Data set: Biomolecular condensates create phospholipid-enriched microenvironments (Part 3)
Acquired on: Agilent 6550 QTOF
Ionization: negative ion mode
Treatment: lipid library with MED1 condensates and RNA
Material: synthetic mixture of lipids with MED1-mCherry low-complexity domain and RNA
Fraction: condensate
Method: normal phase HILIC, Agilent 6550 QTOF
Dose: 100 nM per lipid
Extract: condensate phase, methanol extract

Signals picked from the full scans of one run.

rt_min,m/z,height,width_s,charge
19.34,145.540,4.2e4,149,-
19.35,156.003,3.2e4,472,-
19.43,195.906,2.4e4,42,-
19.57,308.107,2.4e4,41,-
20.06,1034.990,3.4e4,6,-
20.13,289.271,3.9e4,17,-
20.13,340.000,2.4e4,11,-
20.16,351.050,4.4e4,166,-
20.25,369.060,3.5e4,160,-
20.25,288.950,3.4e4,194,-
20.38,289.274,3.9e4,6,-
20.44,373.009,2.3e4,18,-
20.51,340.000,2.5e4,21,-
20.68,491.045,2.5e4,75,-
20.77,239.129,2.5e4,12,-
20.79,123.013,2.3e4,13,-
20.96,356.007,3.1e4,101,-
21.01,473.034,3.2e4,150,-
21.27,76.970,2.4e4,138,-
21.27,251.129,2.2e4,16,-
21.37,289.267,3.3e4,8,-
21.37,294.179,2.2e4,7,-
21.49,123.012,2.2e4,113,-
21.64,307.191,2.2e4,14,-
22.45,157.001,2.0e4,39,-
22.69,289.951,1.6e4,18,-
22.71,168.965,2.0e4,46,-
22.78,375.900,1.5e4,17,-
22.78,609.034,1.4e4,6,-
22.81,560.863,1.5e4,16,-
22.83,363.933,2.8e4,103,-
22.83,275.935,2.1e4,51,-
22.83,427.382,1.8e4,21,-
22.83,427.882,1.8e4,16,-
22.83,466.870,1.4e4,8,-
22.84,260.956,3.0e4,138,-
22.84,293.891,2.8e4,124,-
22.84,248.938,1.9e4,49,-
22.84,376.909,1.7e4,32,-
22.84,137.992,1.5e4,22,-
22.86,666.831,3.0e4,94,-
22.86,366.928,2.0e4,49,-
22.86,285.960,1.5e4,16,-
22.86,324.190,1.4e4,14,-
22.88,198.955,3.7e4,391,-
22.88,561.860,3.5e4,119,-
22.88,312.902,1.9e4,39,-
22.89,563.857,2.2e4,51,-
22.91,290.948,4.3e4,246,-
22.91,691.830,4.0e4,116,-
22.91,453.998,3.5e4,169,-
22.91,442.871,3.5e4,123,-
22.91,665.834,2.6e4,78,-
22.91,407.940,2.3e4,58,-
22.91,361.898,2.2e4,46,-
22.91,690.833,1.9e4,37,-
22.93,234.923,3.9e4,232,-
22.93,396.866,3.8e4,180,-
22.93,365.930,2.9e4,108,-
22.94,667.831,1.6e4,18,-
22.96,602.869,2.6e4,63,-
22.98,273.937,3.7e4,197,-
22.98,285.989,3.1e4,52,-
22.99,692.828,4.5e4,121,1
22.99,586.859,3.3e4,92,-
22.99,274.934,3.2e4,144,-
22.99,247.940,2.5e4,82,-
22.99,500.886,2.0e4,42,-
22.99,226.987,1.6e4,28,-
22.99,304.927,1.6e4,13,-
22.99,346.935,1.6e4,23,-
23.01,294.890,2.1e4,69,-
23.01,606.861,1.8e4,26,-
23.02,396.919,3.9e4,120,-
23.02,378.913,3.2e4,106,-
23.02,311.902,2.2e4,61,-
23.02,647.825,2.0e4,49,-
23.02,378.943,2.0e4,48,-
23.04,543.850,3.7e4,130,-
23.04,315.948,2.9e4,150,-
23.04,601.871,2.2e4,51,-
23.04,136.992,2.0e4,45,-
23.04,330.959,1.9e4,35,-
23.04,405.902,1.7e4,25,-
23.06,424.912,2.7e4,93,-
23.07,341.002,1.9e4,41,-
23.07,423.916,1.8e4,33,-
23.09,605.859,1.7e4,32,-
23.11,362.895,4.1e4,143,-
23.11,499.894,2.6e4,70,-
23.11,453.892,2.4e4,66,-
23.11,648.822,2.4e4,69,-
23.11,796.802,2.0e4,43,-
23.11,795.804,2.0e4,45,-
23.11,438.928,1.7e4,30,-
23.12,419.174,1.7e4,11,-
23.16,301.932,4.0e4,155,-
23.16,303.929,2.3e4,77,-
23.17,285.985,3.0e4,7,-
23.19,381.977,2.1e4,44,-
23.22,405.158,4.4e4,141,-
23.22,406.902,2.2e4,51,-
23.24,330.919,2.7e4,103,-
23.24,486.053,2.2e4,81,-
23.26,212.971,4.0e4,393,-
23.27,123.012,1.9e4,5,-
23.31,329.030,4.1e4,32,-
23.32,164.012,3.2e4,22,-
23.36,320.118,3.1e4,146,-
23.37,285.987,3.0e4,109,-
23.42,394.868,2.1e4,21,-
23.44,313.054,2.1e4,26,-
23.69,308.107,4.4e4,126,-
23.80,261.109,3.1e4,137,-
23.98,303.186,2.4e4,11,-
24.12,387.024,2.0e4,62,-
24.20,145.039,2.5e4,66,-
24.25,303.182,1.9e4,11,-
24.25,274.076,1.5e4,13,-
24.46,247.094,3.9e4,93,-
24.53,226.989,1.7e4,64,-
24.66,289.264,1.7e4,26,-
24.68,373.009,2.1e4,77,-
24.70,262.068,2.8e4,100,-
24.75,137.992,1.8e4,87,-
24.96,152.007,2.0e4,91,-
25.04,256.978,1.6e4,8,-
25.04,289.261,1.5e4,10,-
25.09,387.023,1.3e4,32,-
25.18,391.008,2.1e4,61,-
25.24,270.994,1.3e4,36,-
25.26,167.019,1.6e4,57,-
25.27,123.012,1.2e4,18,-
25.29,256.978,1.3e4,27,-
25.29,238.913,1.2e4,19,-
25.31,349.063,2.0e4,68,-
25.34,120.977,1.2e4,26,-
25.37,61.017,1.6e4,96,-
25.42,335.047,3.0e4,95,-
25.42,300.986,9.9e3,26,-
25.42,219.103,8.9e3,11,-
25.46,327.081,4.4e4,147,-
25.46,405.024,3.9e4,82,1
25.46,357.028,1.3e4,28,-
25.49,182.965,9.0e3,14,-
25.49,663.135,7.8e3,13,-
25.51,143.022,7.0e3,17,-
25.52,159.939,1.6e4,34,-
25.54,193.016,1.6e4,18,-
25.54,641.153,9.9e3,17,-
25.54,627.137,7.9e3,12,-
25.56,619.171,9.3e3,20,-
25.56,254.995,7.9e3,17,-
25.56,269.999,6.6e3,17,-
25.56,312.968,6.2e3,11,-
25.57,179.000,3.8e4,57,-
25.57,178.004,1.8e4,39,-
25.57,605.155,8.2e3,20,-
25.57,391.172,6.6e3,22,-
25.59,88.988,4.9e3,5,-
25.61,164.985,3.9e4,68,-
25.61,212.978,1.1e4,10,-
25.61,339.017,9.0e3,19,-
25.61,213.037,7.9e3,38,-
25.61,314.006,4.9e3,8,-
25.62,163.988,2.1e4,44,-
25.62,353.033,1.1e4,21,-
25.62,166.984,6.1e3,11,-
25.64,208.992,2.6e4,32,-
25.64,296.009,2.6e4,21,-
25.64,297.006,2.4e4,22,1
25.64,295.011,1.5e4,20,-
25.64,341.008,1.4e4,30,-
25.64,210.989,7.3e3,21,-
25.64,356.171,6.2e3,22,-
25.64,701.090,4.5e3,9,-
25.64,324.991,4.1e3,7,-
25.66,355.027,1.4e4,21,-
25.66,206.999,8.1e3,20,-
25.66,209.992,7.0e3,17,-
25.66,277.999,6.2e3,13,-
25.66,294.015,4.9e3,9,-
25.66,203.946,4.3e3,9,-
25.67,252.998,2.7e4,24,1
25.67,207.995,1.7e4,28,-
25.67,225.003,8.4e3,30,-
25.67,739.046,4.1e3,7,-
25.69,311.021,3.8e4,20,1
25.69,223.010,2.4e4,31,-
25.69,309.028,2.3e4,18,-
25.69,251.007,1.1e4,13,-
25.69,268.013,8.6e3,21,-
25.69,463.181,6.9e3,20,-
25.69,293.014,5.8e3,8,-
25.69,321.006,4.7e3,9,-
25.70,252.003,2.4e4,22,-
25.70,222.011,2.0e4,25,-
25.70,308.033,7.6e3,9,-
25.70,278.995,6.1e3,16,-
25.70,281.035,5.2e3,9,-
